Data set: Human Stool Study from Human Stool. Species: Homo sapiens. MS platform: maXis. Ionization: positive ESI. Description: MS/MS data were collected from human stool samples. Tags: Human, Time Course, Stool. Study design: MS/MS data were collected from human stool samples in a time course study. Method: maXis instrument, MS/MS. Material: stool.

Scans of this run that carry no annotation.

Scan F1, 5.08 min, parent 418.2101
120.078 (4) 234.113 (5) 235.120 (7) 249.135 (6) 253.130 (11) 294.134 (100) 295.138 (25) 333.085 (9) 375.098 (5) 382.079 (4) 384.059 (12) 393.106 (8) 416.317 (7) 418.204 (4)

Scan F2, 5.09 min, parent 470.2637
126.091 (5) 166.085 (9) 180.101 (4) 285.158 (4) 344.170 (6) 345.180 (100) 346.182 (18) 470.264 (47)

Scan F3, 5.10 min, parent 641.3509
108.080 (8) 126.090 (10) 136.075 (6) 150.090 (24) 168.100 (72) 169.103 (9) 178.085 (38) 179.088 (6) 180.101 (9) 196.095 (38) 261.156 (6) 275.173 (40) 276.177 (6) 293.184 (24) 303.168 (72) 304.170 (12) 321.179 (100) 322.181 (22)

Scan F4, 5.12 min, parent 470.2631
126.091 (7) 166.085 (11) 180.101 (6) 285.158 (5) 344.172 (7) 345.179 (100) 346.182 (22) 470.263 (44)

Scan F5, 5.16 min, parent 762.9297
111.045 (39) 133.085 (51) 155.069 (46) 166.084 (50) 168.104 (44) 177.110 (81) 180.099 (100) 303.168 (52) 305.155 (56) 305.179 (43) 349.183 (62) 371.168 (41) 416.160 (39) 437.230 (41) 481.258 (46) 525.279 (44) 569.311 (43) 761.167 (46)

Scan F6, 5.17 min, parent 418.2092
120.080 (6) 180.101 (4) 235.120 (8) 249.139 (8) 294.134 (100) 295.138 (30) 296.141 (4) 384.060 (9) 416.344 (12) 418.207 (5)

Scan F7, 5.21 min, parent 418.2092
107.048 (5) 144.080 (10) 148.038 (4) 178.084 (4) 180.099 (5) 206.109 (5) 234.115 (7) 235.116 (7) 236.130 (5) 249.136 (4) 294.134 (43) 295.141 (100) 296.143 (14) 384.059 (14) 385.057 (5) 402.068 (10) 416.347 (8) 418.207 (9)

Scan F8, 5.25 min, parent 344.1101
103.055 (4) 105.036 (10) 121.071 (4) 123.043 (100) 124.046 (12) 136.041 (8) 145.060 (5) 147.044 (6) 149.057 (16) 162.015 (5) 191.068 (8) 204.064 (26) 208.060 (4) 222.114 (5) 269.124 (4) 287.138 (15) 326.096 (21) 328.120 (4)

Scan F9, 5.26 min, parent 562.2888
120.080 (7) 138.089 (7) 166.083 (8) 180.101 (30) 203.065 (9) 258.077 (8) 269.090 (9) 270.113 (15) 298.103 (8) 327.173 (7) 419.144 (8) 436.199 (10) 437.203 (70) 438.207 (16) 542.119 (10) 544.123 (8) 560.263 (7) 562.286 (100)

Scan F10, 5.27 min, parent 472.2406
124.075 (4) 168.064 (8) 180.101 (100) 181.103 (13) 303.168 (21) 304.172 (4) 347.159 (23) 348.160 (5)

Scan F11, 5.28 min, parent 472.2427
124.075 (6) 168.064 (8) 180.101 (100) 181.104 (13) 303.168 (17) 347.158 (17)

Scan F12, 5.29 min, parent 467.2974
175.065 (23) 180.100 (81) 242.108 (41) 243.114 (39) 244.122 (97) 245.125 (23) 251.175 (22) 256.123 (61) 257.128 (24) 258.137 (84) 268.122 (24) 286.133 (100) 345.175 (25) 362.131 (35) 364.111 (54) 390.179 (32) 408.134 (71) 432.136 (50)

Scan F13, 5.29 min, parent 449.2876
100.077 (5) 128.070 (11) 161.131 (7) 180.098 (7) 325.149 (11) 430.329 (100) 431.333 (30) 432.331 (5)

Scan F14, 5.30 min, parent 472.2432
124.075 (6) 168.065 (9) 168.100 (8) 180.101 (100) 181.105 (11) 303.169 (17) 347.159 (17) 348.161 (5)

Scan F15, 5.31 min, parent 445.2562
119.085 (10) 120.084 (10) 134.027 (9) 158.097 (10) 166.082 (10) 173.094 (10) 180.100 (46) 181.110 (10) 190.043 (11) 256.117 (10) 262.112 (11) 275.169 (13) 341.165 (10) 365.155 (10) 411.214 (14) 412.096 (12) 430.327 (100) 431.332 (21)

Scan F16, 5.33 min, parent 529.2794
130.064 (100) 131.068 (12) 166.085 (5) 180.099 (7) 273.122 (32) 274.124 (8) 275.137 (31) 276.140 (7) 400.222 (87) 401.224 (23)

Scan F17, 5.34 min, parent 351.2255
122.096 (44) 123.096 (12) 135.029 (17) 166.121 (65) 168.088 (12) 180.050 (15) 180.100 (20) 181.103 (11) 185.057 (23) 186.063 (14) 190.125 (11) 207.127 (13) 208.130 (17) 226.142 (100) 227.148 (12) 247.169 (11) 293.077 (15) 305.074 (12)

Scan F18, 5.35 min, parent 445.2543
126.090 (22) 131.046 (16) 138.092 (20) 154.051 (16) 160.038 (23) 162.051 (24) 168.101 (34) 178.045 (22) 180.101 (100) 228.134 (21) 263.093 (17) 272.103 (19) 293.174 (19) 305.114 (21) 322.114 (21) 350.079 (16) 430.116 (20) 430.326 (21)

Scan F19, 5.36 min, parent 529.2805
130.065 (100) 131.067 (11) 148.110 (6) 166.085 (6) 175.121 (5) 180.101 (12) 273.122 (25) 274.123 (6) 275.138 (33) 276.140 (5) 400.221 (82) 401.225 (28)

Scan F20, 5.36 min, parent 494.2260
136.077 (5) 180.099 (21) 181.106 (7) 184.071 (19) 202.083 (36) 203.084 (11) 291.083 (5) 295.100 (6) 325.155 (6) 332.116 (6) 349.228 (5) 369.140 (5) 398.331 (8) 416.349 (100) 417.353 (28) 474.352 (7) 475.366 (6) 494.223 (36)

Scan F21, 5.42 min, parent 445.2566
120.079 (18) 133.099 (16) 146.056 (23) 148.082 (14) 173.134 (15) 179.096 (15) 180.100 (42) 180.134 (14) 193.125 (14) 201.164 (14) 253.153 (20) 262.104 (15) 309.186 (15) 324.144 (100) 325.148 (22) 412.091 (15) 430.322 (15) 443.253 (15)

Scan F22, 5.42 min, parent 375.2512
135.113 (21) 147.120 (21) 157.104 (23) 171.116 (21) 180.101 (100) 185.089 (21) 185.132 (28) 187.149 (20) 235.134 (19) 237.154 (23) 238.042 (21) 239.117 (20) 249.097 (24) 285.078 (23) 301.116 (45) 317.097 (22) 349.176 (23) 366.178 (20)

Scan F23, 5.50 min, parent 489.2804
153.055 (8) 161.094 (8) 163.109 (8) 180.100 (44) 180.145 (8) 181.106 (12) 301.160 (9) 303.164 (9) 309.115 (8) 331.177 (10) 361.142 (8) 362.131 (8) 434.272 (12) 442.234 (8) 470.147 (7) 472.341 (16) 474.357 (8) 489.281 (100)

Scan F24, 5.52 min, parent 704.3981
126.090 (4) 168.100 (5) 180.101 (100) 181.103 (14) 304.170 (4) 305.185 (10) 398.204 (4) 400.220 (12) 582.199 (6)

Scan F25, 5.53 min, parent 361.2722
111.045 (10) 126.091 (12) 130.067 (14) 145.098 (19) 150.090 (36) 162.089 (11) 168.098 (11) 175.102 (10) 178.085 (91) 179.084 (10) 196.094 (13) 220.096 (100) 221.100 (15) 234.110 (11) 236.089 (10) 236.125 (18) 238.107 (21) 343.204 (11)

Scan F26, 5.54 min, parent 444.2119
130.064 (23) 130.086 (23) 160.095 (21) 161.132 (25) 166.085 (21) 173.095 (22) 180.102 (100) 181.107 (21) 219.147 (20) 233.033 (21) 262.145 (21) 302.131 (24) 311.107 (26) 329.107 (28) 428.159 (25) 428.311 (63) 429.141 (58) 430.331 (40)

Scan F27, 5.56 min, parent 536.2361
139.040 (31) 150.086 (32) 155.068 (30) 163.037 (29) 168.100 (39) 171.115 (37) 177.034 (30) 180.097 (100) 245.097 (33) 249.083 (31) 275.136 (37) 293.169 (32) 303.165 (31) 410.171 (62) 412.250 (42) 453.146 (30) 455.141 (40) 534.315 (45)

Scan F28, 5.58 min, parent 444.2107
161.131 (30) 162.095 (32) 168.068 (34) 168.102 (43) 180.102 (100) 195.119 (36) 239.181 (31) 240.123 (33) 241.091 (30) 251.121 (34) 257.085 (32) 273.218 (48) 274.138 (34) 276.125 (31) 320.134 (30) 321.152 (34) 404.155 (30) 425.178 (38)

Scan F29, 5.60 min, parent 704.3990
180.101 (100) 181.104 (11) 305.184 (8) 400.222 (26) 401.223 (9)

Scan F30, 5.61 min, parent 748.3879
180.101 (100) 181.103 (12) 213.158 (7) 305.184 (11) 326.242 (5) 344.173 (5) 444.212 (12) 468.248 (12) 469.248 (5) 593.327 (13) 594.336 (6)

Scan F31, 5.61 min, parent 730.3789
134.098 (7) 150.093 (6) 180.100 (22) 313.117 (10) 444.206 (6) 462.199 (14) 463.200 (13) 479.197 (9) 480.211 (26) 481.214 (13) 519.139 (8) 587.281 (11) 604.302 (7) 605.295 (69) 606.302 (29) 607.297 (15) 728.355 (8) 730.378 (100)

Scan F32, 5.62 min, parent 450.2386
180.100 (4) 250.110 (5) 251.115 (5) 310.131 (11) 325.155 (100) 326.158 (27) 430.333 (7) 450.240 (9)

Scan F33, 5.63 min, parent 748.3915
180.101 (100) 181.104 (20) 213.159 (5) 305.186 (9) 344.171 (6) 444.212 (9) 468.248 (20) 469.255 (9) 593.334 (27) 594.333 (13)

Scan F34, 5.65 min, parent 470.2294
180.101 (15) 301.153 (4) 317.149 (4) 345.143 (100) 346.146 (25) 347.150 (5) 434.108 (8) 452.125 (10) 468.247 (6)

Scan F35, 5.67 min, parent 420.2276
120.080 (4) 150.088 (8) 166.084 (7) 168.099 (6) 171.114 (6) 180.102 (8) 206.117 (9) 234.073 (4) 235.116 (11) 236.125 (5) 276.129 (7) 294.135 (24) 295.143 (100) 296.147 (19) 297.150 (6) 384.062 (9) 385.064 (5) 402.078 (10)

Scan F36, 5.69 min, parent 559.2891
126.090 (15) 130.063 (12) 137.062 (10) 160.075 (100) 168.101 (13) 180.102 (31) 194.120 (11) 276.143 (10) 325.089 (11) 400.225 (37) 401.223 (17) 441.268 (10) 465.176 (11) 521.095 (10) 538.086 (13) 541.141 (9) 544.315 (10) 557.172 (13)

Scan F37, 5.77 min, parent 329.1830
50.039 (13) 97.053 (17) 132.055 (13) 135.033 (16) 148.073 (27) 160.076 (16) 165.058 (14) 173.127 (14) 180.027 (13) 180.099 (16) 197.052 (17) 215.122 (14) 225.092 (14) 236.888 (14) 265.085 (18) 303.168 (14) 309.119 (13) 329.182 (100)

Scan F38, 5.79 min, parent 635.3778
166.089 (7) 180.102 (9) 267.112 (14) 285.122 (20) 286.130 (5) 295.148 (5) 305.183 (5) 329.183 (100) 330.186 (17) 331.192 (6) 466.097 (4) 633.303 (5)

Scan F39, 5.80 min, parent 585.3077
130.066 (15) 168.105 (16) 180.100 (100) 181.105 (19) 203.066 (14) 265.121 (15) 283.091 (18) 293.185 (16) 297.128 (14) 325.106 (14) 343.110 (20) 365.094 (14) 391.184 (14) 430.718 (13) 459.215 (20) 460.219 (71) 461.236 (14) 585.302 (95)

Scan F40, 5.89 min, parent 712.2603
168.104 (10) 180.101 (42) 182.104 (8) 191.085 (8) 402.075 (9) 404.087 (13) 417.135 (8) 421.109 (10) 434.126 (11) 587.178 (16) 650.272 (8) 658.239 (19) 659.229 (19) 676.243 (32) 677.252 (22) 694.254 (47) 695.260 (21) 712.261 (100)

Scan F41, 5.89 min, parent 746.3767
150.090 (16) 180.101 (54) 275.173 (20) 276.178 (10) 293.188 (16) 295.147 (9) 329.110 (12) 410.209 (13) 420.227 (10) 438.106 (9) 452.172 (10) 454.199 (20) 455.186 (11) 494.178 (17) 743.344 (12) 743.361 (14) 744.348 (26) 746.378 (100)

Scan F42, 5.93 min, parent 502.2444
133.104 (26) 136.071 (35) 168.103 (31) 180.101 (100) 181.107 (38) 183.110 (25) 286.181 (25) 293.182 (26) 300.127 (27) 345.160 (34) 359.132 (26) 380.332 (28) 381.335 (29) 466.218 (36) 484.237 (68) 486.247 (32) 500.281 (54) 502.244 (77)

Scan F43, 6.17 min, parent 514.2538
120.084 (9) 126.089 (15) 130.067 (9) 151.039 (15) 180.101 (100) 181.098 (14) 182.115 (58) 189.124 (9) 194.080 (11) 194.116 (14) 208.060 (11) 228.099 (9) 236.128 (29) 247.179 (11) 305.190 (10) 307.204 (12) 317.109 (9) 346.173 (9)

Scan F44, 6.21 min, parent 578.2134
126.093 (14) 137.061 (16) 180.102 (45) 226.071 (16) 257.166 (15) 260.086 (17) 287.141 (15) 293.187 (23) 349.136 (17) 361.147 (15) 425.139 (16) 435.115 (77) 436.120 (39) 453.129 (100) 454.131 (45) 454.189 (15) 561.222 (15) 578.216 (50)

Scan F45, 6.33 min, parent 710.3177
136.113 (92) 155.073 (32) 180.101 (86) 209.093 (45) 212.071 (45) 237.071 (34) 259.179 (100) 260.181 (36) 295.078 (32) 303.168 (42) 377.126 (33) 392.183 (31) 404.213 (36) 418.144 (39) 420.222 (31) 464.146 (79) 465.158 (47) 708.377 (32)

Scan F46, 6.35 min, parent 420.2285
107.083 (14) 124.040 (17) 127.090 (16) 157.096 (14) 166.084 (14) 180.098 (19) 187.113 (14) 253.162 (14) 254.198 (14) 294.142 (15) 295.141 (100) 296.142 (21) 301.154 (18) 351.114 (17) 385.053 (16) 402.063 (23) 403.099 (19) 403.290 (15)

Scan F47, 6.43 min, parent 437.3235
119.086 (24) 130.065 (34) 147.114 (34) 157.103 (43) 159.114 (24) 163.110 (27) 171.122 (26) 180.100 (34) 181.085 (37) 183.116 (24) 225.164 (30) 251.182 (62) 269.192 (41) 273.156 (30) 301.153 (100) 302.151 (33) 365.281 (35) 383.299 (33)

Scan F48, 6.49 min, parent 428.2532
110.072 (36) 124.075 (52) 136.112 (100) 151.036 (25) 175.043 (23) 187.148 (25) 191.103 (24) 197.140 (28) 213.160 (32) 223.152 (25) 226.149 (27) 238.130 (24) 259.179 (24) 273.221 (25) 283.119 (32) 303.166 (29) 391.161 (44) 392.181 (28)

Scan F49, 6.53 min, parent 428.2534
109.066 (10) 120.083 (7) 136.112 (100) 137.115 (11) 150.053 (9) 171.114 (8) 173.127 (6) 185.139 (6) 257.167 (8) 259.180 (40) 260.181 (7) 271.215 (8) 303.167 (24) 304.176 (7) 309.228 (6) 382.174 (7) 391.164 (12) 409.185 (8)

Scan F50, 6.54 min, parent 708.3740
121.064 (19) 150.091 (19) 168.105 (17) 173.085 (15) 180.099 (77) 182.110 (18) 186.073 (13) 329.146 (16) 345.181 (12) 404.201 (18) 430.103 (13) 466.233 (25) 469.231 (13) 553.237 (14) 582.291 (13) 583.290 (60) 584.296 (25) 708.374 (100)

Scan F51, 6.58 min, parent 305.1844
109.103 (29) 121.088 (29) 124.074 (31) 136.078 (24) 138.088 (23) 148.074 (18) 164.068 (26) 169.106 (33) 180.103 (100) 200.105 (18) 201.132 (18) 214.146 (18) 228.128 (30) 243.147 (70) 244.149 (26) 259.114 (28) 287.143 (32) 303.170 (18)

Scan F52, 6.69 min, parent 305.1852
55.069 (18) 109.033 (17) 114.095 (20) 124.075 (22) 134.107 (18) 138.092 (23) 139.057 (37) 160.074 (18) 166.081 (18) 176.126 (18) 180.103 (100) 181.107 (24) 182.125 (20) 183.106 (17) 195.062 (17) 244.153 (24) 245.170 (21) 296.111 (23)

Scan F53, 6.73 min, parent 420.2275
119.087 (25) 130.063 (33) 136.036 (20) 163.113 (20) 167.115 (19) 180.099 (20) 195.113 (18) 210.136 (18) 213.102 (23) 213.164 (18) 218.119 (27) 247.139 (19) 253.140 (24) 278.176 (19) 295.143 (100) 296.150 (30) 384.059 (21) 418.345 (21)

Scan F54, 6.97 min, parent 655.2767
180.101 (16) 181.113 (6) 189.128 (8) 208.182 (6) 255.055 (7) 274.178 (6) 275.179 (6) 303.186 (6) 321.052 (7) 351.108 (6) 382.126 (6) 396.094 (6) 428.153 (6) 538.097 (6) 584.964 (7) 597.275 (6) 608.675 (7) 655.276 (100)

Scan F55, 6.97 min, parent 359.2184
131.053 (22) 133.065 (21) 135.043 (51) 135.078 (12) 145.064 (13) 154.904 (13) 159.082 (19) 161.054 (15) 163.063 (12) 167.091 (11) 169.065 (11) 175.023 (12) 180.102 (14) 181.123 (15) 197.139 (13) 322.200 (12) 340.137 (15) 359.222 (100)

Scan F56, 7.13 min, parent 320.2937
123.048 (7) 133.103 (6) 137.083 (7) 145.099 (6) 146.113 (6) 171.081 (6) 173.131 (6) 190.958 (6) 206.047 (6) 211.133 (6) 216.134 (10) 217.103 (6) 224.079 (6) 256.258 (9) 257.273 (7) 258.168 (6) 318.296 (12) 320.291 (100)

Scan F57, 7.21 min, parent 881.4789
130.066 (7) 168.103 (6) 180.102 (8) 192.100 (8) 255.142 (8) 272.098 (6) 300.155 (6) 323.165 (6) 429.233 (8) 444.238 (7) 464.219 (100) 465.224 (21) 589.301 (43) 589.397 (6) 590.303 (16) 726.244 (6) 756.401 (11) 881.488 (30)

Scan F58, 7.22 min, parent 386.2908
95.085 (48) 107.050 (19) 109.101 (53) 123.118 (38) 129.069 (26) 145.099 (22) 152.126 (17) 165.162 (28) 168.103 (28) 180.102 (22) 183.178 (48) 327.215 (26) 328.169 (30) 353.213 (21) 370.166 (17) 371.261 (20) 384.144 (17) 386.294 (100)

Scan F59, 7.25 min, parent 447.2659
135.083 (7) 289.135 (6) 308.154 (8) 317.129 (8) 318.135 (9) 329.163 (13) 344.189 (13) 345.160 (35) 346.168 (53) 347.170 (14) 359.174 (14) 360.184 (18) 361.192 (18) 362.192 (8) 373.195 (23) 374.201 (21) 389.223 (100) 390.226 (32)

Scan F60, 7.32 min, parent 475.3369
110.065 (17) 145.098 (21) 149.095 (24) 165.089 (25) 197.135 (14) 201.125 (12) 202.087 (17) 211.144 (14) 213.118 (13) 219.140 (15) 253.198 (13) 271.164 (12) 383.294 (13) 456.191 (13) 472.313 (13) 473.294 (15) 473.329 (15) 475.339 (100)

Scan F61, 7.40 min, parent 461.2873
107.081 (34) 133.099 (27) 135.116 (26) 149.095 (65) 151.074 (28) 157.153 (27) 163.108 (28) 173.091 (30) 175.106 (34) 175.146 (28) 180.095 (33) 209.148 (28) 253.191 (26) 381.269 (27) 444.283 (27) 459.273 (29) 459.349 (32) 461.286 (100)

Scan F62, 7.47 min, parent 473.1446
107.084 (20) 131.083 (23) 149.092 (34) 151.146 (19) 157.092 (18) 159.119 (18) 168.102 (25) 180.103 (24) 187.157 (22) 189.130 (24) 197.122 (16) 213.160 (20) 223.167 (18) 269.179 (18) 304.232 (17) 346.164 (20) 471.278 (17) 473.145 (100)

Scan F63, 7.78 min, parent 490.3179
134.060 (10) 135.118 (6) 160.038 (29) 178.050 (61) 179.057 (7) 180.058 (7) 196.061 (100) 197.063 (15) 201.163 (7) 263.165 (6) 354.243 (10) 372.253 (17) 454.292 (15) 455.304 (7) 472.307 (81) 473.308 (28) 474.318 (6) 490.312 (6)

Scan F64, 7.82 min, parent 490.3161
97.070 (8) 132.046 (12) 134.058 (10) 160.041 (50) 165.091 (9) 173.128 (8) 178.050 (72) 180.023 (10) 180.068 (11) 196.060 (93) 197.063 (25) 372.253 (13) 373.255 (10) 454.298 (18) 455.288 (13) 472.308 (100) 473.310 (22) 474.314 (10)

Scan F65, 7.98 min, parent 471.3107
121.065 (9) 133.101 (10) 149.060 (13) 159.116 (10) 161.134 (8) 173.135 (9) 176.087 (7) 178.048 (11) 267.179 (9) 291.178 (9) 339.027 (8) 411.245 (8) 413.267 (11) 414.264 (13) 415.269 (8) 415.301 (7) 435.265 (10) 471.307 (100)

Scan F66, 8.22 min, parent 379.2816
48.907 (11) 109.029 (11) 135.115 (11) 147.117 (16) 155.070 (27) 169.093 (18) 173.126 (11) 175.049 (11) 188.145 (13) 197.126 (11) 218.118 (11) 227.227 (11) 245.187 (11) 249.162 (11) 271.158 (13) 295.069 (11) 341.294 (14) 379.281 (100)

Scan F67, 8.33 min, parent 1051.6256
309.259 (24) 310.262 (7) 337.252 (11) 355.264 (27) 356.269 (5) 373.274 (25) 374.281 (7) 492.315 (4) 508.299 (5) 526.319 (100) 527.318 (25) 528.322 (6)

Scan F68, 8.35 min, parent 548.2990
109.104 (3) 149.128 (4) 180.101 (4) 373.277 (4) 492.086 (8) 510.094 (15) 511.096 (8) 512.265 (6) 513.293 (4) 528.107 (15) 529.112 (6) 530.099 (4) 530.292 (8) 531.295 (7) 532.301 (5) 545.361 (4) 546.113 (6) 548.300 (100)

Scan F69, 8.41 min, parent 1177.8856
339.269 (8) 357.280 (100) 358.283 (27) 375.291 (19) 376.293 (5) 785.597 (10) 786.600 (5)

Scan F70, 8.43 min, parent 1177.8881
155.068 (5) 339.268 (8) 357.279 (100) 358.282 (26) 375.289 (16) 376.295 (6) 785.594 (13) 786.589 (6)

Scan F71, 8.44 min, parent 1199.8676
155.070 (19) 173.077 (4) 413.267 (11) 415.282 (100) 416.286 (30) 417.290 (8) 433.291 (12) 807.576 (14) 808.575 (6)

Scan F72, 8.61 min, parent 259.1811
107.071 (33) 122.094 (78) 134.096 (57) 136.117 (35) 186.129 (31) 187.125 (51) 188.106 (35) 200.091 (29) 202.141 (29) 212.111 (34) 215.119 (73) 229.135 (29) 230.143 (100) 231.147 (30) 242.156 (36) 243.152 (33) 244.162 (35) 259.179 (59)

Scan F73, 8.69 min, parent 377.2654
107.099 (11) 108.045 (12) 159.118 (11) 163.150 (10) 175.110 (11) 177.127 (15) 180.095 (11) 217.171 (11) 244.093 (11) 261.109 (12) 313.203 (15) 313.229 (12) 315.232 (21) 339.935 (15) 356.227 (15) 374.177 (13) 375.248 (100) 377.265 (28)

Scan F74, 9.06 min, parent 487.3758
81.969 (7) 134.061 (7) 135.020 (9) 153.045 (8) 160.037 (10) 161.134 (8) 165.097 (9) 179.184 (8) 191.071 (8) 191.137 (9) 196.059 (16) 321.247 (10) 333.182 (9) 372.255 (10) 372.456 (8) 472.301 (10) 485.351 (14) 487.377 (100)
